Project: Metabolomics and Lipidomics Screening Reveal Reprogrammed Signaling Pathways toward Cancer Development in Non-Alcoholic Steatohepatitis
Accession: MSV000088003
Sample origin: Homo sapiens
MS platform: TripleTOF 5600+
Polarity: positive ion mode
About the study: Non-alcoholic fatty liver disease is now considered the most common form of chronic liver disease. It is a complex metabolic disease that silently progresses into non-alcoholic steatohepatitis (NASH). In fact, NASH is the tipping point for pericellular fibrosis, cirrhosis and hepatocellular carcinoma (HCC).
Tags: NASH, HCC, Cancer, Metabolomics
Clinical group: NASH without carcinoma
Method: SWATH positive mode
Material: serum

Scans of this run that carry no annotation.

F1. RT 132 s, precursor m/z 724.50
- 203.051 | 95
- 219.028 | 53
- 359.033 | 55
- 404.960 | 44
- 446.975 | 100
- 460.964 | 78
- 462.955 | 73
- 504.934 | 82
- 520.901 | 83
- 522.887 | 47
- 540.914 | 67
- 542.902 | 44
- 562.884 | 55
- 593.028 | 80
- 620.852 | 88
- 622.837 | 88
- 636.813 | 60
- 638.795 | 92
- 652.961 | 39
- 656.837 | 74
- 658.807 | 44
- 659.829 | 39
- 672.798 | 55
- 674.796 | 78
- 676.794 | 52
- 678.809 | 80
- 688.921 | 45
- 690.822 | 86
- 692.815 | 65
- 698.774 | 62
- 702.899 | 45
- 708.778 | 37
- 708.929 | 59
- 710.777 | 44
- 712.768 | 38
- 713.772 | 50

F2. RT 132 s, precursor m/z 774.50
- 203.054 | 42
- 428.693 | 27
- 430.696 | 28
- 446.974 | 100
- 462.946 | 43
- 490.654 | 28
- 504.936 | 51
- 505.935 | 27
- 548.612 | 34
- 562.885 | 59
- 588.913 | 31
- 602.700 | 32
- 604.568 | 30
- 606.559 | 28
- 610.867 | 25
- 620.858 | 43
- 622.536 | 27
- 624.526 | 34
- 636.826 | 34
- 646.857 | 40
- 654.792 | 29
- 664.538 | 32
- 678.793 | 33
- 680.807 | 57
- 691.860 | 28
- 694.743 | 30
- 696.794 | 44
- 698.776 | 36
- 705.657 | 28
- 712.906 | 27
- 716.767 | 38
- 718.770 | 40
- 720.814 | 43
- 748.725 | 25
- 752.760 | 27
- 758.221 | 36

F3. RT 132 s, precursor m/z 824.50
- 203.054 | 46
- 219.027 | 45
- 446.978 | 35
- 580.838 | 46
- 620.847 | 79
- 622.836 | 64
- 634.846 | 36
- 636.832 | 58
- 638.815 | 37
- 658.817 | 48
- 672.795 | 60
- 676.889 | 46
- 678.806 | 65
- 680.807 | 100
- 682.831 | 53
- 692.681 | 35
- 694.792 | 44
- 696.505 | 46
- 696.778 | 53
- 710.863 | 39
- 716.924 | 44
- 732.876 | 39
- 733.645 | 38
- 736.768 | 48
- 738.760 | 83
- 740.747 | 44
- 741.781 | 36
- 752.846 | 36
- 754.734 | 64
- 756.741 | 70
- 766.775 | 38
- 770.728 | 44
- 778.792 | 39
- 802.578 | 35
- 810.573 | 35
- 814.896 | 50

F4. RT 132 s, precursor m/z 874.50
- 219.028 | 49
- 562.893 | 35
- 620.847 | 70
- 622.838 | 54
- 638.823 | 36
- 646.831 | 36
- 652.786 | 37
- 678.810 | 77
- 680.813 | 86
- 682.799 | 100
- 692.831 | 42
- 696.776 | 64
- 700.656 | 35
- 710.764 | 59
- 718.632 | 38
- 752.757 | 40
- 758.754 | 52
- 764.787 | 50
- 768.874 | 37
- 783.025 | 36
- 794.738 | 73
- 796.720 | 59
- 806.726 | 55
- 807.719 | 40
- 810.710 | 38
- 816.706 | 37
- 818.543 | 35
- 818.750 | 36
- 822.762 | 48
- 827.003 | 44
- 828.642 | 40
- 832.870 | 68
- 854.664 | 70
- 855.825 | 35
- 868.651 | 39
- 869.546 | 35

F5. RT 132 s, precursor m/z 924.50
- 203.055 | 88
- 219.029 | 58
- 304.987 | 48
- 584.743 | 52
- 660.851 | 53
- 662.850 | 61
- 680.807 | 100
- 682.803 | 87
- 696.779 | 81
- 714.776 | 52
- 722.906 | 47
- 727.896 | 47
- 754.733 | 65
- 756.575 | 48
- 778.738 | 49
- 792.682 | 55
- 800.889 | 50
- 812.865 | 45
- 818.246 | 50
- 824.893 | 50
- 826.841 | 45
- 830.668 | 45
- 833.783 | 51
- 834.554 | 45
- 836.719 | 45
- 846.739 | 45
- 852.750 | 46
- 859.518 | 46
- 862.767 | 52
- 864.670 | 52
- 870.652 | 69
- 880.808 | 70
- 901.564 | 94
- 907.199 | 53
- 908.260 | 65
- 910.649 | 47

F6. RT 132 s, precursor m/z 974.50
- 203.047 | 67
- 678.869 | 53
- 714.765 | 60
- 716.639 | 49
- 776.895 | 77
- 786.761 | 72
- 786.888 | 63
- 792.891 | 52
- 798.412 | 75
- 798.736 | 61
- 814.695 | 52
- 818.618 | 52
- 826.949 | 100
- 830.729 | 65
- 842.992 | 62
- 844.716 | 59
- 852.776 | 54
- 859.812 | 60
- 862.576 | 48
- 862.779 | 48
- 886.635 | 64
- 892.628 | 61
- 897.602 | 55
- 902.734 | 65
- 903.920 | 73
- 906.828 | 83
- 910.676 | 49
- 910.786 | 55
- 911.291 | 49
- 921.785 | 74
- 932.643 | 66
- 934.907 | 69
- 936.877 | 50
- 944.986 | 50
- 957.644 | 76
- 960.298 | 48

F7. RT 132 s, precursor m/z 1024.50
- 219.022 | 41
- 680.806 | 45
- 784.436 | 44
- 832.642 | 45
- 842.928 | 45
- 870.959 | 46
- 910.657 | 79
- 923.791 | 42
- 928.781 | 53
- 933.687 | 48
- 937.686 | 91
- 940.624 | 43
- 942.734 | 48
- 944.838 | 43
- 964.723 | 68
- 970.861 | 43
- 972.622 | 65
- 974.452 | 57
- 978.705 | 68
- 980.855 | 47
- 984.586 | 47
- 984.857 | 46
- 989.710 | 41
- 990.754 | 55
- 993.792 | 49
- 1002.544 | 75
- 1006.679 | 75
- 1009.808 | 58
- 1012.629 | 100
- 1014.678 | 55
- 1015.666 | 55
- 1016.717 | 55
- 1016.879 | 50
- 1017.618 | 50
- 1018.735 | 67
- 1018.867 | 44

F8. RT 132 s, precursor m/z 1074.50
- 828.698 | 48
- 870.687 | 49
- 897.561 | 44
- 912.737 | 75
- 937.711 | 45
- 948.797 | 58
- 951.744 | 51
- 963.702 | 52
- 968.710 | 78
- 974.549 | 52
- 976.532 | 79
- 980.868 | 52
- 982.874 | 52
- 989.699 | 59
- 993.588 | 92
- 994.881 | 46
- 997.709 | 53
- 1008.717 | 100
- 1020.736 | 60
- 1022.508 | 53
- 1030.648 | 40
- 1039.725 | 40
- 1042.646 | 60
- 1048.546 | 61
- 1052.797 | 51
- 1052.934 | 47
- 1054.706 | 54
- 1055.851 | 44
- 1056.387 | 61
- 1056.681 | 74
- 1060.690 | 41
- 1062.236 | 48
- 1062.457 | 55
- 1064.516 | 41
- 1064.705 | 54
- 1072.863 | 41

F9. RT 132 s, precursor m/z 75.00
- 53.002 | 8
- 56.050 | 6
- 58.067 | 8
- 59.058 | 62
- 60.045 | 100
- 61.040 | 15
- 69.047 | 5
- 70.069 | 3

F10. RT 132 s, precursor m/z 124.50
- 55.055 | 33
- 56.050 | 19
- 57.058 | 7
- 58.066 | 82
- 59.051 | 12
- 59.073 | 24
- 60.045 | 18
- 61.012 | 6
- 61.038 | 5
- 65.039 | 9
- 67.053 | 5
- 70.066 | 38
- 72.081 | 40
- 73.066 | 11
- 77.039 | 7
- 79.055 | 4
- 80.062 | 4
- 80.948 | 11
- 84.046 | 45
- 84.082 | 22
- 86.062 | 6
- 91.056 | 6
- 93.039 | 4
- 93.061 | 5
- 94.043 | 5
- 102.057 | 4
- 104.054 | 8
- 104.107 | 6
- 109.010 | 5
- 109.089 | 4
- 114.068 | 9
- 116.070 | 9
- 117.068 | 6
- 118.087 | 100
- 119.091 | 6
- 121.032 | 9

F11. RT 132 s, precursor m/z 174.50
- 59.064 | 8
- 60.081 | 6
- 69.008 | 5
- 70.065 | 22
- 80.948 | 9
- 82.945 | 5
- 84.044 | 5
- 84.081 | 11
- 85.029 | 9
- 96.019 | 10
- 98.036 | 6
- 100.076 | 10
- 102.091 | 6
- 103.039 | 8
- 110.072 | 6
- 116.070 | 9
- 118.087 | 9
- 124.015 | 5
- 126.030 | 17
- 130.052 | 8
- 130.087 | 12
- 135.004 | 19
- 141.041 | 49
- 142.044 | 4
- 143.118 | 9
- 145.053 | 4
- 149.023 | 8
- 151.028 | 5
- 152.010 | 31
- 157.097 | 25
- 158.100 | 5
- 159.083 | 5
- 160.096 | 6
- 162.113 | 55
- 169.036 | 100
- 170.039 | 12

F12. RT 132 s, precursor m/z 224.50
- 57.070 | 8
- 69.070 | 10
- 70.065 | 9
- 80.947 | 43
- 82.944 | 8
- 85.027 | 8
- 91.052 | 14
- 121.027 | 9
- 129.068 | 10
- 135.003 | 73
- 141.000 | 7
- 141.040 | 10
- 144.100 | 17
- 145.103 | 9
- 149.024 | 30
- 152.007 | 13
- 153.126 | 6
- 157.099 | 8
- 159.065 | 11
- 164.924 | 10
- 167.064 | 10
- 169.036 | 100
- 170.036 | 8
- 177.127 | 10
- 191.017 | 50
- 203.052 | 83
- 203.147 | 9
- 205.158 | 60
- 206.164 | 15
- 207.033 | 11
- 212.996 | 10
- 214.084 | 8
- 215.130 | 7
- 217.160 | 7
- 219.175 | 14
- 220.184 | 15

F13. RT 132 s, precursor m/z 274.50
- 57.069 | 4
- 80.947 | 18
- 82.944 | 9
- 96.920 | 7
- 98.917 | 4
- 104.106 | 9
- 121.029 | 3
- 124.998 | 4
- 135.001 | 40
- 149.022 | 100
- 150.024 | 13
- 150.976 | 9
- 161.094 | 4
- 162.050 | 7
- 164.920 | 7
- 184.073 | 3
- 203.052 | 16
- 205.085 | 8
- 212.998 | 32
- 213.999 | 3
- 216.123 | 4
- 221.016 | 11
- 221.102 | 3
- 234.980 | 29
- 250.959 | 4
- 258.109 | 13
- 262.126 | 7
- 267.057 | 3
- 270.961 | 4

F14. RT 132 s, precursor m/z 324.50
- 80.948 | 11
- 82.945 | 5
- 96.922 | 4
- 135.003 | 100
- 136.007 | 6
- 138.908 | 3
- 142.939 | 5
- 150.977 | 15
- 152.978 | 3
- 162.051 | 9
- 164.922 | 13
- 169.036 | 13
- 174.014 | 4
- 191.037 | 5
- 203.054 | 20
- 204.057 | 3
- 212.999 | 16
- 214.006 | 3
- 221.020 | 3
- 234.983 | 35
- 235.986 | 4
- 250.958 | 5
- 270.961 | 10
- 286.931 | 3
- 301.143 | 6
- 302.127 | 5

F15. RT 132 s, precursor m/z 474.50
- 135.002 | 88
- 147.067 | 17
- 150.977 | 25
- 164.921 | 19
- 207.031 | 20
- 212.999 | 20
- 221.086 | 26
- 234.982 | 100
- 250.955 | 15
- 270.961 | 67
- 272.957 | 20
- 281.052 | 18
- 292.941 | 16
- 295.105 | 20
- 304.975 | 17
- 315.008 | 16
- 325.011 | 18
- 341.017 | 60
- 342.018 | 21
- 346.998 | 21
- 359.035 | 47
- 362.935 | 23
- 369.122 | 29
- 403.008 | 49
- 404.956 | 25
- 418.986 | 16
- 424.991 | 57
- 429.088 | 46
- 430.092 | 22
- 431.092 | 15
- 440.963 | 17
- 445.118 | 77
- 446.119 | 35
- 447.114 | 18
- 459.177 | 21
- 460.970 | 22

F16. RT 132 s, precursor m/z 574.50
- 135.003 | 69
- 150.978 | 22
- 213.001 | 18
- 234.981 | 89
- 250.955 | 24
- 270.961 | 36
- 292.945 | 24
- 308.893 | 18
- 325.016 | 17
- 346.992 | 23
- 350.901 | 38
- 352.896 | 36
- 359.030 | 32
- 362.947 | 20
- 366.875 | 25
- 368.874 | 18
- 380.910 | 18
- 403.005 | 45
- 404.954 | 31
- 408.863 | 28
- 418.991 | 22
- 420.920 | 20
- 424.990 | 30
- 446.972 | 100
- 447.974 | 20
- 462.937 | 36
- 482.955 | 30
- 504.933 | 37
- 506.937 | 20
- 516.961 | 17
- 518.942 | 25
- 520.913 | 25
- 540.910 | 42
- 542.919 | 28
- 556.877 | 22
- 558.881 | 19

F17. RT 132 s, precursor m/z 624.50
- 135.004 | 34
- 203.052 | 27
- 221.086 | 29
- 234.982 | 45
- 270.967 | 38
- 281.054 | 22
- 347.001 | 22
- 350.897 | 23
- 352.900 | 18
- 355.072 | 71
- 356.073 | 26
- 359.032 | 23
- 403.011 | 29
- 404.958 | 28
- 424.997 | 26
- 446.980 | 68
- 462.915 | 17
- 462.959 | 21
- 482.949 | 26
- 504.929 | 43
- 520.916 | 20
- 540.903 | 41
- 542.903 | 31
- 562.896 | 22
- 578.877 | 33
- 588.913 | 17
- 598.860 | 29
- 600.866 | 37
- 602.877 | 17
- 608.835 | 17
- 610.187 | 100
- 611.184 | 72
- 612.186 | 59
- 613.189 | 16
- 615.162 | 18
- 618.645 | 17

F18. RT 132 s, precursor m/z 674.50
- 135.003 | 26
- 203.053 | 18
- 234.985 | 21
- 250.955 | 17
- 346.996 | 17
- 350.898 | 24
- 359.029 | 34
- 366.877 | 23
- 404.960 | 25
- 418.993 | 18
- 429.096 | 21
- 446.977 | 100
- 462.940 | 46
- 482.948 | 20
- 504.934 | 39
- 520.916 | 24
- 556.895 | 15
- 562.911 | 19
- 576.933 | 19
- 578.876 | 28
- 580.864 | 25
- 584.887 | 15
- 593.028 | 16
- 594.861 | 19
- 598.872 | 21
- 614.849 | 29
- 615.014 | 23
- 616.843 | 37
- 620.851 | 37
- 622.851 | 33
- 624.870 | 30
- 650.825 | 17
- 652.829 | 22
- 656.831 | 43
- 658.831 | 29
- 660.830 | 20

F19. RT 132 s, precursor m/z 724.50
- 203.054 | 44
- 219.027 | 38
- 350.910 | 32
- 359.034 | 32
- 366.877 | 52
- 403.015 | 40
- 408.866 | 31
- 424.989 | 43
- 425.999 | 32
- 446.979 | 100
- 460.968 | 59
- 462.953 | 60
- 504.932 | 76
- 520.903 | 58
- 540.911 | 38
- 556.883 | 49
- 562.898 | 41
- 564.877 | 41
- 588.924 | 39
- 593.016 | 32
- 594.791 | 32
- 620.850 | 41
- 622.847 | 35
- 629.019 | 34
- 636.826 | 78
- 638.823 | 85
- 640.811 | 38
- 652.807 | 42
- 656.839 | 53
- 658.822 | 52
- 660.844 | 46
- 674.797 | 33
- 678.804 | 43
- 679.778 | 33
- 692.786 | 35
- 708.929 | 36

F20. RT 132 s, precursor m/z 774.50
- 203.054 | 54
- 446.970 | 48
- 504.929 | 51
- 562.895 | 57
- 564.882 | 40
- 578.864 | 56
- 580.858 | 47
- 604.665 | 44
- 606.569 | 62
- 608.571 | 63
- 610.563 | 49
- 616.847 | 47
- 622.546 | 81
- 624.846 | 51
- 638.825 | 48
- 666.519 | 67
- 678.805 | 88
- 680.801 | 100
- 682.811 | 64
- 696.774 | 56
- 696.933 | 41
- 704.825 | 56
- 710.890 | 58
- 712.754 | 47
- 714.770 | 41
- 716.779 | 50
- 722.785 | 47
- 732.918 | 62
- 738.465 | 46
- 742.776 | 46
- 748.755 | 44
- 750.746 | 60
- 754.600 | 42
- 758.222 | 97
- 759.220 | 67
- 766.757 | 44

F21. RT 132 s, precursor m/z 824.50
- 203.052 | 46
- 219.027 | 51
- 362.966 | 40
- 446.979 | 47
- 562.883 | 58
- 602.724 | 51
- 620.855 | 95
- 622.855 | 95
- 636.820 | 100
- 638.828 | 42
- 640.802 | 47
- 646.864 | 39
- 658.804 | 47
- 672.790 | 38
- 674.810 | 38
- 678.804 | 88
- 680.809 | 90
- 682.793 | 51
- 690.809 | 39
- 696.774 | 53
- 710.543 | 46
- 716.916 | 41
- 736.758 | 87
- 754.723 | 71
- 756.713 | 63
- 757.729 | 46
- 766.747 | 41
- 770.729 | 72
- 770.862 | 41
- 774.578 | 48
- 776.746 | 67
- 778.708 | 38
- 788.716 | 53
- 812.365 | 100
- 814.381 | 49
- 814.718 | 52

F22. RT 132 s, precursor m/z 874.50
- 203.052 | 31
- 359.029 | 29
- 504.941 | 25
- 562.893 | 34
- 578.857 | 27
- 586.711 | 24
- 600.688 | 23
- 620.852 | 29
- 622.846 | 42
- 636.817 | 33
- 638.821 | 34
- 674.914 | 49
- 678.807 | 100
- 680.800 | 98
- 682.810 | 31
- 694.798 | 49
- 696.772 | 58
- 698.775 | 38
- 708.817 | 32
- 718.871 | 25
- 719.829 | 26
- 738.766 | 26
- 756.723 | 28
- 766.863 | 35
- 770.716 | 31
- 774.729 | 25
- 778.567 | 27
- 796.708 | 30
- 798.748 | 46
- 814.698 | 24
- 818.662 | 34
- 826.990 | 33
- 829.747 | 27
- 832.726 | 33
- 838.767 | 23
- 852.689 | 42

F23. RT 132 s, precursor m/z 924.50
- 203.051 | 59
- 622.836 | 64
- 660.817 | 80
- 678.805 | 82
- 680.801 | 63
- 694.768 | 57
- 696.780 | 49
- 698.782 | 79
- 732.880 | 69
- 734.837 | 100
- 736.731 | 46
- 738.763 | 97
- 740.988 | 46
- 742.799 | 85
- 743.794 | 54
- 754.727 | 86
- 758.607 | 47
- 760.592 | 47
- 764.807 | 47
- 766.898 | 63
- 772.740 | 71
- 790.840 | 56
- 794.673 | 80
- 796.727 | 97
- 798.799 | 64
- 800.760 | 97
- 814.661 | 57
- 824.732 | 65
- 826.869 | 49
- 834.880 | 66
- 836.791 | 49
- 852.702 | 66
- 858.821 | 79
- 868.690 | 59
- 902.530 | 51
- 904.653 | 51

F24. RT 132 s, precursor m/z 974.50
- 732.919 | 63
- 738.766 | 60
- 750.870 | 63
- 756.739 | 57
- 772.689 | 70
- 782.415 | 49
- 798.408 | 69
- 800.892 | 52
- 820.728 | 92
- 829.767 | 60
- 830.784 | 50
- 832.821 | 50
- 842.704 | 60
- 860.911 | 61
- 872.637 | 55
- 878.755 | 55
- 885.864 | 55
- 888.620 | 100
- 896.667 | 73
- 900.974 | 62
- 904.640 | 84
- 907.578 | 56
- 916.655 | 88
- 918.674 | 63
- 918.917 | 53
- 922.738 | 53
- 924.731 | 49
- 925.594 | 56
- 926.801 | 56
- 927.598 | 77
- 928.617 | 63
- 929.745 | 49
- 930.779 | 49
- 943.749 | 50
- 956.626 | 64
- 958.900 | 50

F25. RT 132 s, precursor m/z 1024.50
- 796.713 | 53
- 798.415 | 75
- 800.400 | 43
- 813.768 | 38
- 828.883 | 49
- 832.845 | 44
- 840.742 | 44
- 842.572 | 50
- 843.705 | 38
- 870.656 | 39
- 894.665 | 60
- 900.804 | 51
- 906.719 | 40
- 914.615 | 43
- 926.744 | 52
- 938.498 | 41
- 941.715 | 75
- 942.769 | 52
- 946.580 | 47
- 950.732 | 47
- 952.762 | 47
- 964.713 | 100
- 965.750 | 41
- 971.050 | 53
- 978.908 | 65
- 982.747 | 42
- 983.722 | 47
- 992.735 | 63
- 998.731 | 42
- 1002.772 | 42
- 1006.772 | 42
- 1010.635 | 61
- 1012.417 | 48
- 1016.744 | 42
- 1016.888 | 48
- 1020.665 | 42

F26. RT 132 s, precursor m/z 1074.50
- 219.030 | 45
- 784.461 | 47
- 796.444 | 54
- 832.666 | 46
- 884.858 | 50
- 892.809 | 47
- 900.734 | 41
- 902.537 | 60
- 908.749 | 70
- 914.674 | 63
- 920.692 | 57
- 926.768 | 64
- 939.636 | 51
- 942.626 | 52
- 942.793 | 58
- 946.684 | 77
- 974.781 | 46
- 982.645 | 46
- 982.862 | 66
- 986.531 | 66
- 988.755 | 46
- 990.430 | 46
- 1000.714 | 100
- 1010.759 | 67
- 1014.633 | 47
- 1023.713 | 71
- 1028.458 | 47
- 1032.580 | 41
- 1035.599 | 47
- 1041.680 | 47
- 1051.695 | 51
- 1053.486 | 69
- 1054.775 | 54
- 1056.799 | 82
- 1058.809 | 99
- 1066.659 | 48

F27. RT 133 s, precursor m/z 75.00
- 53.001 | 4
- 55.054 | 6
- 56.050 | 4
- 58.064 | 9
- 59.058 | 83
- 59.861 | 4
- 60.017 | 3
- 60.043 | 100
- 61.041 | 20
- 69.044 | 6
- 70.065 | 3

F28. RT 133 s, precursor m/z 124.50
- 55.055 | 23
- 56.051 | 16
- 57.057 | 10
- 58.066 | 70
- 59.050 | 12
- 59.073 | 16
- 60.045 | 22
- 60.082 | 6
- 61.010 | 9
- 61.039 | 5
- 65.040 | 8
- 67.054 | 4
- 70.066 | 31
- 72.082 | 42
- 73.065 | 9
- 77.040 | 11
- 79.055 | 5
- 80.948 | 10
- 83.061 | 5
- 84.045 | 37
- 84.082 | 16
- 85.076 | 4
- 86.065 | 7
- 87.043 | 7
- 90.979 | 4
- 91.054 | 8
- 93.064 | 5
- 104.053 | 7
- 104.109 | 12
- 114.065 | 15
- 116.070 | 7
- 117.066 | 7
- 118.086 | 100
- 119.088 | 8
- 121.030 | 8
- 122.094 | 4

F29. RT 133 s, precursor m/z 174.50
- 55.028 | 6
- 59.059 | 9
- 60.081 | 8
- 69.008 | 5
- 70.065 | 25
- 80.947 | 12
- 82.944 | 5
- 84.044 | 5
- 84.080 | 14
- 85.028 | 11
- 96.018 | 9
- 98.034 | 8
- 100.076 | 12
- 103.037 | 11
- 116.071 | 6
- 118.086 | 11
- 124.013 | 6
- 126.029 | 20
- 130.085 | 9
- 135.001 | 21
- 141.039 | 45
- 143.116 | 8
- 145.049 | 5
- 149.022 | 8
- 151.021 | 5
- 152.009 | 32
- 156.078 | 7
- 157.096 | 22
- 158.100 | 5
- 160.096 | 7
- 162.111 | 65
- 163.044 | 10
- 163.116 | 7
- 169.034 | 100
- 170.038 | 7
- 171.076 | 5

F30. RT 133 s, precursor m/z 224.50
- 57.068 | 6
- 69.069 | 10
- 70.065 | 6
- 80.946 | 41
- 82.943 | 10
- 85.027 | 7
- 90.974 | 6
- 96.920 | 8
- 111.114 | 8
- 126.029 | 8
- 129.068 | 7
- 135.001 | 71
- 141.000 | 6
- 141.039 | 11
- 142.082 | 6
- 144.098 | 17
- 145.102 | 8
- 149.022 | 25
- 152.005 | 6
- 158.023 | 8
- 159.065 | 7
- 161.095 | 6
- 162.049 | 7
- 169.035 | 85
- 170.033 | 7
- 191.016 | 34
- 192.018 | 7
- 203.050 | 100
- 204.050 | 12
- 204.126 | 6
- 205.156 | 34
- 213.002 | 6
- 215.016 | 8
- 219.172 | 15
- 220.179 | 11
- 221.185 | 7

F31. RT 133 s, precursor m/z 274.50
- 80.948 | 22
- 82.945 | 11
- 90.976 | 4
- 96.922 | 8
- 98.919 | 3
- 104.107 | 11
- 121.029 | 5
- 125.000 | 5
- 135.004 | 50
- 149.024 | 100
- 150.027 | 10
- 150.977 | 11
- 162.052 | 7
- 164.921 | 7
- 165.015 | 4
- 175.116 | 4
- 203.054 | 16
- 205.087 | 8
- 213.000 | 33
- 214.004 | 4
- 217.206 | 3
- 221.020 | 9
- 225.032 | 4
- 229.215 | 3
- 234.982 | 30
- 235.068 | 4
- 244.120 | 3
- 250.956 | 4
- 258.111 | 18
- 262.128 | 8
- 270.957 | 3

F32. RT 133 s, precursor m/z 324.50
- 80.947 | 10
- 96.921 | 5
- 135.004 | 100
- 136.006 | 4
- 142.938 | 3
- 150.978 | 14
- 162.050 | 6
- 164.920 | 10
- 169.036 | 11
- 191.035 | 3
- 203.053 | 18
- 213.001 | 12
- 234.982 | 26
- 270.961 | 14
- 272.959 | 6
- 286.936 | 3
- 292.944 | 3
- 301.143 | 5
- 302.129 | 4
- 315.012 | 3

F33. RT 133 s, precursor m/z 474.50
- 135.003 | 81
- 147.065 | 24
- 150.976 | 19
- 164.921 | 14
- 207.032 | 27
- 212.999 | 16
- 221.083 | 32
- 234.981 | 100
- 250.953 | 27
- 270.957 | 61
- 272.954 | 18
- 281.051 | 21
- 286.932 | 19
- 292.937 | 23
- 295.103 | 18
- 304.971 | 16
- 315.000 | 27
- 325.005 | 23
- 341.017 | 81
- 342.018 | 35
- 343.013 | 19
- 346.990 | 23
- 359.025 | 27
- 369.120 | 33
- 403.011 | 36
- 404.954 | 15
- 424.996 | 31
- 429.089 | 59
- 430.088 | 31
- 431.093 | 16
- 445.120 | 64
- 446.122 | 38
- 447.116 | 23
- 459.171 | 14
- 460.972 | 18
- 462.967 | 16

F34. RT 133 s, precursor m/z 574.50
- 135.002 | 80
- 150.978 | 35
- 164.921 | 24
- 203.053 | 27
- 213.000 | 26
- 234.982 | 100
- 250.954 | 41
- 270.963 | 26
- 292.943 | 37
- 304.974 | 22
- 315.003 | 30
- 346.993 | 23
- 350.895 | 62
- 352.897 | 26
- 354.910 | 25
- 359.023 | 34
- 366.876 | 24
- 376.909 | 22
- 403.011 | 76
- 404.954 | 36
- 408.852 | 30
- 410.856 | 31
- 418.990 | 30
- 424.991 | 55
- 446.975 | 73
- 462.925 | 53
- 464.906 | 26
- 482.943 | 53
- 484.943 | 22
- 504.923 | 45
- 518.934 | 35
- 520.901 | 33
- 540.906 | 51
- 542.902 | 60
- 556.879 | 41
- 558.880 | 25

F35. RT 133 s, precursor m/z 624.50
- 135.003 | 27
- 221.086 | 20
- 234.982 | 37
- 250.955 | 16
- 267.001 | 16
- 270.962 | 20
- 292.941 | 15
- 346.997 | 23
- 350.897 | 15
- 355.070 | 81
- 356.071 | 18
- 357.068 | 15
- 359.031 | 21
- 376.912 | 15
- 402.999 | 21
- 403.972 | 19
- 404.958 | 30
- 424.992 | 20
- 446.973 | 50
- 462.947 | 16
- 482.955 | 16
- 504.931 | 37
- 506.929 | 26
- 520.899 | 24
- 540.904 | 46
- 542.909 | 31
- 556.890 | 25
- 562.883 | 15
- 564.883 | 17
- 576.893 | 16
- 578.842 | 15
- 600.855 | 23
- 610.189 | 100
- 611.182 | 68
- 612.188 | 35
- 613.186 | 18

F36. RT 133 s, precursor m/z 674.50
- 135.004 | 55
- 203.052 | 64
- 219.026 | 39
- 234.979 | 28
- 270.958 | 32
- 341.019 | 29
- 350.900 | 45
- 362.953 | 32
- 403.015 | 37
- 404.956 | 29
- 408.857 | 28
- 424.977 | 29
- 429.088 | 28
- 431.079 | 30
- 440.972 | 26
- 446.972 | 100
- 460.968 | 26
- 462.943 | 53
- 482.948 | 27
- 494.815 | 32
- 504.928 | 90
- 520.885 | 40
- 540.910 | 39
- 544.934 | 28
- 562.897 | 36
- 574.929 | 31
- 576.921 | 27
- 578.874 | 46
- 594.856 | 26
- 598.885 | 40
- 614.852 | 27
- 616.842 | 37
- 620.839 | 29
- 630.788 | 28
- 650.982 | 53
- 658.819 | 30

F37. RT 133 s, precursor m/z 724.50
- 203.051 | 100
- 219.030 | 57
- 270.956 | 38
- 350.899 | 36
- 359.025 | 81
- 366.870 | 39
- 404.956 | 53
- 424.990 | 64
- 446.974 | 86
- 460.958 | 45
- 462.951 | 68
- 504.925 | 90
- 520.914 | 51
- 540.917 | 58
- 542.798 | 40
- 542.911 | 50
- 544.892 | 59
- 568.717 | 41
- 580.850 | 58
- 620.849 | 59
- 622.836 | 95
- 624.842 | 43
- 636.826 | 74
- 638.819 | 83
- 640.807 | 55
- 650.844 | 47
- 652.938 | 50
- 654.797 | 38
- 658.804 | 49
- 670.868 | 36
- 672.780 | 46
- 674.809 | 58
- 678.806 | 40
- 684.835 | 36
- 696.789 | 38
- 710.811 | 37

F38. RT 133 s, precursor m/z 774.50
- 203.053 | 46
- 446.969 | 41
- 490.653 | 51
- 504.933 | 36
- 506.613 | 37
- 546.617 | 38
- 562.905 | 100
- 578.870 | 59
- 606.565 | 42
- 608.576 | 43
- 620.853 | 50
- 622.548 | 37
- 624.542 | 51
- 638.817 | 45
- 666.534 | 54
- 674.598 | 48
- 678.818 | 96
- 680.820 | 91
- 682.809 | 63
- 686.934 | 34
- 696.777 | 65
- 698.782 | 51
- 710.910 | 36
- 716.787 | 41
- 718.781 | 48
- 720.808 | 54
- 724.485 | 51
- 732.926 | 57
- 736.475 | 36
- 738.462 | 46
- 740.440 | 44
- 740.589 | 37
- 754.768 | 53
- 758.765 | 36
- 760.624 | 44
- 766.922 | 46

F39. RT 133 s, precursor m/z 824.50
- 203.050 | 71
- 219.025 | 57
- 488.661 | 44
- 504.932 | 40
- 562.884 | 36
- 578.823 | 38
- 620.866 | 53
- 622.689 | 35
- 622.843 | 62
- 636.819 | 56
- 638.807 | 45
- 640.810 | 48
- 646.897 | 60
- 674.831 | 40
- 678.799 | 98
- 680.798 | 100
- 682.801 | 40
- 694.787 | 80
- 696.768 | 51
- 714.777 | 35
- 718.620 | 38
- 730.773 | 43
- 738.748 | 64
- 740.753 | 37
- 752.747 | 44
- 754.749 | 64
- 768.737 | 67
- 770.741 | 47
- 772.747 | 49
- 774.728 | 44
- 782.446 | 49
- 792.747 | 39
- 802.407 | 36
- 802.576 | 35
- 802.746 | 35
- 814.383 | 55

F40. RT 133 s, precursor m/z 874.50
- 203.051 | 70
- 219.027 | 45
- 620.841 | 57
- 622.839 | 55
- 652.809 | 49
- 654.760 | 51
- 672.958 | 65
- 678.800 | 100
- 680.811 | 73
- 694.802 | 41
- 696.795 | 47
- 736.745 | 50
- 744.822 | 62
- 754.717 | 49
- 762.838 | 57
- 768.731 | 41
- 770.700 | 70
- 771.699 | 45
- 774.742 | 80
- 776.694 | 52
- 778.762 | 41
- 778.881 | 47
- 780.751 | 41
- 786.807 | 66
- 788.680 | 70
- 796.717 | 50
- 806.894 | 50
- 810.719 | 61
- 812.713 | 65
- 814.699 | 89
- 815.929 | 53
- 826.663 | 49
- 826.840 | 42
- 835.594 | 42
- 854.520 | 56
- 864.814 | 45
